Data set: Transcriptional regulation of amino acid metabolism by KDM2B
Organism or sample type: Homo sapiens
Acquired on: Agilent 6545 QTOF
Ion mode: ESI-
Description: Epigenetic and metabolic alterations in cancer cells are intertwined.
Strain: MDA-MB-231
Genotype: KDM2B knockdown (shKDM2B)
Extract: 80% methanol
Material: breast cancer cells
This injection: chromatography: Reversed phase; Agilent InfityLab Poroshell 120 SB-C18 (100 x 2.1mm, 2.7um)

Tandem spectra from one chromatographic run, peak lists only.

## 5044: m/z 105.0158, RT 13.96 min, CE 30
n,m/z (Th),Rel. Int.
1,51.7151,198
2,53.2571,231
3,57.5296,202
4,70.3948,1000
5,73.1124,223
6,86.5406,245
7,100.3950,206

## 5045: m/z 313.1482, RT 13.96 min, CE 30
n,m/z (Th),Rel. Int.
1,65.9098,8
2,70.9737,20
3,102.9809,8
4,183.8881,10
5,185.0024,10
6,200.0785,8
7,209.0019,14
8,228.9901,13
9,244.9831,15
10,248.9960,13
11,252.9901,12
12,273.0003,46
13,292.9838,35
14,295.1888,9
15,313.1470,1000

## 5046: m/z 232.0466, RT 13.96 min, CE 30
n,m/z (Th),Rel. Int.
1,86.0085,25
2,87.0052,55
3,99.9243,21
4,101.0209,27
5,102.0037,48
6,102.9998,23
7,115.9194,18
8,116.9934,7
9,144.9225,8
10,146.8124,7
11,171.0048,7
12,180.1751,7
13,187.0431,17
14,187.9417,9
15,189.0142,7
16,190.9915,9
17,192.9925,9
18,193.1197,7
19,200.0194,7
20,204.9881,10
21,210.9993,13
22,212.9989,14
23,214.0376,14
24,215.0331,9
25,232.0475,1000

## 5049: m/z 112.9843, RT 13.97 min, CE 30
n,m/z (Th),Rel. Int.
1,51.3624,26
2,61.6396,22
3,65.6104,33
4,68.9943,1000
5,70.8231,79
6,97.7226,30
7,112.9849,78

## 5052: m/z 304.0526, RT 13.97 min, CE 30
n,m/z (Th),Rel. Int.
1,53.0670,49
2,60.0361,44
3,65.9225,41
4,109.9589,43
5,129.0199,127
6,130.0167,252
7,131.0123,77
8,144.0314,91
9,145.0285,96
10,154.9915,81
11,172.0296,171
12,173.0268,964
13,174.0243,1000
14,175.0195,222
15,185.2342,43
16,216.9874,104
17,242.0349,73
18,243.0308,169
19,244.9831,144
20,257.8765,47
21,258.0415,109
22,260.0464,126
23,261.0399,210
24,264.9883,165
25,282.9805,232
26,283.9830,79
27,284.9979,103
28,286.0408,453
29,287.0394,667

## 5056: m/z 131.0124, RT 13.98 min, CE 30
n,m/z (Th),Rel. Int.
1,51.9715,416
2,52.7132,373
3,61.1872,363
4,65.5807,359
5,71.3272,1000
6,87.5924,375
7,131.0123,462

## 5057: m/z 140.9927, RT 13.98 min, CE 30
n,m/z (Th),Rel. Int.
1,55.6838,861
2,55.9929,942
3,60.6532,880
4,70.5126,860
5,74.3525,911
6,90.2663,876
7,124.5667,826
8,132.4897,870
9,139.4184,1000

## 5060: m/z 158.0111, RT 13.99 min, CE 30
n,m/z (Th),Rel. Int.
1,86.0093,25
2,86.9921,30
3,89.0233,32
4,92.9947,43
5,97.0644,24
6,102.9869,67
7,113.0601,46
8,114.9875,83
9,129.0199,113
10,130.0154,941
11,131.0125,1000
12,148.0279,22
13,158.0111,232

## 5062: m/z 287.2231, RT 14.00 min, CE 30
n,m/z (Th),Rel. Int.
1,52.9565,13
2,116.9946,18
3,143.0348,18
4,144.0314,19
5,182.9856,51
6,202.9929,27
7,206.9875,25
8,216.9905,18
9,226.9918,46
10,242.0349,17
11,246.9994,49
12,266.9857,203
13,269.2114,33
14,287.2242,1000

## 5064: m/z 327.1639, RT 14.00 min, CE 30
n,m/z (Th),Rel. Int.
1,170.1175,13
2,238.9923,20
3,240.9882,17
4,242.9844,83
5,246.9994,15
6,258.2500,12
7,265.2135,12
8,266.9880,50
9,278.9842,22
10,286.9889,17
11,306.9796,51
12,327.1609,1000

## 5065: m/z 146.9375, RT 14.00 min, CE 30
n,m/z (Th),Rel. Int.
1,50.5397,728
2,67.8344,773
3,102.9472,1000

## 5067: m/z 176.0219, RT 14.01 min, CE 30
n,m/z (Th),Rel. Int.
1,50.9529,27
2,78.9574,34
3,92.9938,202
4,95.1327,25
5,113.0007,166
6,118.9647,150
7,130.0167,70
8,131.0137,111
9,146.9593,1000
10,147.9631,85
11,154.9915,49
12,160.9758,91
13,176.0229,86

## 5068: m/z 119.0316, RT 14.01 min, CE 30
n,m/z (Th),Rel. Int.
1,71.7779,1000
2,77.0656,476
3,86.4338,531
4,107.9972,544

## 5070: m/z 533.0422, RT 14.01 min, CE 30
n,m/z (Th),Rel. Int.
1,292.9838,195
2,302.9887,238
3,308.9944,247
4,322.9916,269
5,329.0045,1000
6,329.8434,231
7,340.9815,441
8,349.0089,931
9,369.0144,463
10,388.9862,544
11,392.9900,220
12,408.9873,342
13,412.9861,320
14,452.9773,257
15,466.2656,217

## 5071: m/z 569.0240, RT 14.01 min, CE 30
n,m/z (Th),Rel. Int.
1,334.9882,111
2,364.9853,726
3,378.9744,135
4,384.9917,1000
5,400.9869,102
6,404.9941,492
7,424.9998,323
8,428.9914,132
9,468.9896,117

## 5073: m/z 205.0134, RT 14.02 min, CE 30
n,m/z (Th),Rel. Int.
1,130.0167,118
2,131.0123,247
3,158.0108,389
4,159.0084,1000

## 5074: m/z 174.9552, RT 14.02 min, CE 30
n,m/z (Th),Rel. Int.
1,70.9442,36
2,118.9649,96
3,130.0167,20
4,146.9593,1000
5,154.9915,52
6,160.9757,86
7,174.9554,113

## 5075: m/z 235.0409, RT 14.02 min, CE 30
n,m/z (Th),Rel. Int.
1,60.0648,29
2,83.9738,33
3,89.0042,89
4,94.0282,33
5,102.0036,164
6,102.9997,1000
7,104.0196,74
8,105.0158,100
9,130.0167,48
10,131.0123,50
11,151.0017,49
12,157.0227,34
13,158.0109,40
14,159.0084,128
15,166.9917,69
16,171.0048,55
17,173.0270,53
18,174.0235,161
19,175.0215,40
20,188.0394,116
21,189.0358,340
22,194.9866,166
23,214.9945,323
24,216.0356,37
25,217.0360,316
26,218.0308,508
27,235.0434,101

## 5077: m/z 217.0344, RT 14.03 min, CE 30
n,m/z (Th),Rel. Int.
1,86.0085,55
2,87.0051,59
3,130.0167,7
4,133.0091,7
5,144.0314,25
6,152.9959,6
7,171.0303,24
8,172.0271,70
9,188.0394,6
10,197.0032,12
11,199.0217,25
12,200.0196,44
13,217.0329,1000

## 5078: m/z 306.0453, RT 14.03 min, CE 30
n,m/z (Th),Rel. Int.
1,129.0199,22
2,130.0152,179
3,131.0120,217
4,145.0285,27
5,173.0271,162
6,174.0242,843
7,175.0193,1000
8,216.9905,52
9,218.0311,42
10,243.0308,39
11,244.0292,116
12,245.0231,54
13,261.0437,67
14,262.0385,169
15,263.0339,108
16,264.9883,54
17,266.9872,158
18,287.0399,219
19,288.0337,629
20,289.0324,228
21,306.0482,28

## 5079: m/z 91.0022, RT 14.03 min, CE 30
n,m/z (Th),Rel. Int.
1,72.9479,1000

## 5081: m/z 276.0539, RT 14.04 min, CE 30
n,m/z (Th),Rel. Int.
1,129.0199,66
2,130.0167,623
3,131.0123,1000
4,143.0365,20
5,144.0314,327
6,145.0284,459
7,192.9901,51
8,231.0519,56
9,232.0473,260
10,233.0430,188
11,244.0284,47
12,258.0415,78
13,259.0394,33
14,276.0544,100

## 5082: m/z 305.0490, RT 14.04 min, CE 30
n,m/z (Th),Rel. Int.
1,59.0129,20
2,129.0199,45
3,130.0167,188
4,131.0125,154
5,145.0285,45
6,154.9915,34
7,173.0268,387
8,174.0243,1000
9,175.0192,467
10,181.0084,36
11,201.0132,36
12,216.9874,45
13,218.0311,25
14,220.9830,38
15,243.0312,88
16,244.0291,102
17,244.9827,116
18,256.9832,20
19,259.0391,24
20,260.0425,30
21,261.0432,117
22,262.0386,121
23,263.0352,23
24,264.9904,131
25,284.9979,82
26,286.0407,105
27,286.2111,22
28,287.0393,506
29,288.0334,413

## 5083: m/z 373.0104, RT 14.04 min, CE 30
n,m/z (Th),Rel. Int.
1,68.9943,79
2,73.8768,71
3,192.9899,209
4,216.9905,169
5,228.9901,264
6,236.9796,118
7,242.9877,79
8,248.9956,691
9,264.9883,120
10,266.9873,859
11,269.0020,258
12,282.9825,115
13,284.9933,95
14,286.9935,178
15,292.9838,216
16,300.0242,85
17,302.3644,77
18,304.9845,261
19,312.9946,239
20,328.0439,161
21,329.0437,81
22,332.9733,1000
23,333.9844,80
24,352.9769,646

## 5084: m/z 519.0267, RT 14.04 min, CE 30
n,m/z (Th),Rel. Int.
1,179.0109,230
2,201.9681,131
3,216.8995,149
4,309.7066,142
5,314.9842,432
6,328.9814,273
7,334.9931,1000
8,341.1249,141
9,354.9972,877
10,356.0090,171
11,371.1483,258
12,375.0032,542
13,378.9814,145
14,398.9913,154
15,478.9824,167

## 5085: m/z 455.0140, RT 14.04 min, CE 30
n,m/z (Th),Rel. Int.
1,54.0277,154
2,72.9479,131
3,145.8136,144
4,196.0572,137
5,215.9904,142
6,254.9865,211
7,290.9836,920
8,304.9845,324
9,310.9919,1000
10,315.0054,169
11,328.9814,301
12,331.0002,780
13,334.9824,183
14,354.9854,347
15,374.9894,522
16,382.1218,179
17,394.9850,479
18,411.1217,158
19,414.9785,675
20,434.9953,431

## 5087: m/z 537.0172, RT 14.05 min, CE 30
n,m/z (Th),Rel. Int.
1,69.0394,104
2,90.0592,103
3,219.7914,105
4,350.9911,109
5,352.9822,951
6,372.9923,1000
7,392.9977,500
8,413.0020,131
9,416.9873,135
10,522.8580,107

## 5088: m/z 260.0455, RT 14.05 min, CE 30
n,m/z (Th),Rel. Int.
1,128.0236,49
2,129.0198,577
3,130.0167,1000
4,131.0123,247
5,216.0383,89
6,217.0359,250
7,218.0309,97
8,242.0353,62
9,243.0309,131
10,260.0461,67

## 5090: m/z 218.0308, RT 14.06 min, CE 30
n,m/z (Th),Rel. Int.
1,70.8808,8
2,86.0086,34
3,87.0051,76
4,130.0167,6
5,131.0123,9
6,144.0314,15
7,145.0288,18
8,172.0271,49
9,173.0245,55
10,200.0197,29
11,201.0159,17
12,218.0311,1000

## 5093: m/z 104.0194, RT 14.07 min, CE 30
n,m/z (Th),Rel. Int.
1,72.1328,1000
2,78.4270,743
3,94.2639,900

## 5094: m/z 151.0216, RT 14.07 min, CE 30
n,m/z (Th),Rel. Int.
1,104.0196,168
2,105.0160,1000
3,107.0329,62
4,130.0153,188
5,131.0124,646

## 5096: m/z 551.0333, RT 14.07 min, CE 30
n,m/z (Th),Rel. Int.
1,69.9532,150
2,70.9833,478
3,167.8320,131
4,189.1474,150
5,250.0803,174
6,326.9870,177
7,340.9875,499
8,346.9875,823
9,347.9979,141
10,366.9966,1000
11,387.0000,468
12,407.0175,200
13,410.9952,188
14,472.7109,176
15,516.6763,152

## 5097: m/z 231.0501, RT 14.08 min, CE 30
n,m/z (Th),Rel. Int.
1,78.0300,14
2,86.0086,61
3,87.0052,48
4,92.9938,16
5,99.9243,26
6,100.0248,19
7,101.0209,22
8,115.9194,22
9,130.0153,15
10,182.9879,23
11,190.9915,30
12,200.0194,20
13,210.9993,40
14,214.0347,15
15,231.0515,1000

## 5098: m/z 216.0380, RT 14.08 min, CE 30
n,m/z (Th),Rel. Int.
1,79.9753,11
2,85.0125,15
3,86.0085,123
4,87.0052,55
5,95.9039,12
6,130.0153,16
7,143.0348,18
8,144.8911,14
9,152.9959,15
10,171.0307,71
11,194.9862,20
12,197.0006,18
13,197.2474,11
14,198.0274,23
15,199.0250,51
16,216.0385,1000

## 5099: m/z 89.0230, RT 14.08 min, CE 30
n,m/z (Th),Rel. Int.
1,51.5304,84
2,51.7663,79
3,60.9915,83
4,62.8128,81
5,69.7754,587
6,79.3756,95
7,89.0234,1000

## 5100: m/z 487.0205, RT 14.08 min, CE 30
n,m/z (Th),Rel. Int.
1,72.9497,81
2,77.0219,87
3,293.0029,120
4,302.9837,278
5,316.9818,170
6,322.9912,1000
7,340.9815,172
8,342.9952,612
9,350.3185,114
10,352.9829,95
11,363.0042,172
12,366.9856,109
13,386.9928,139
14,406.9941,147
15,426.9842,251
16,447.0017,110
17,466.9922,85

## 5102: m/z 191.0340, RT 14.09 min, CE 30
n,m/z (Th),Rel. Int.
1,58.9932,259
2,87.9238,47
3,102.9472,1000
4,103.9190,59
5,105.0158,90
6,111.0075,58
7,127.0168,20
8,129.0199,32
9,130.0166,126
10,131.0123,40
11,133.0105,26
12,142.9910,33
13,145.0119,37
14,146.9373,346
15,170.9856,78
16,174.0243,22

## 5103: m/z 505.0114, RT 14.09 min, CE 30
n,m/z (Th),Rel. Int.
1,179.8750,72
2,272.3217,77
3,285.0070,83
4,310.9927,126
5,340.9794,1000
6,360.9872,553
7,364.9866,107
8,380.9978,333
9,404.9845,129
10,424.9998,132
11,444.9916,134

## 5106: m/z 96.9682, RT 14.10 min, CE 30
n,m/z (Th),Rel. Int.
1,72.3196,33
2,78.9574,1000
3,79.9557,46

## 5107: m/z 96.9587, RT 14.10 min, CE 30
n,m/z (Th),Rel. Int.
1,78.9574,800
2,79.9557,57
3,96.9584,1000
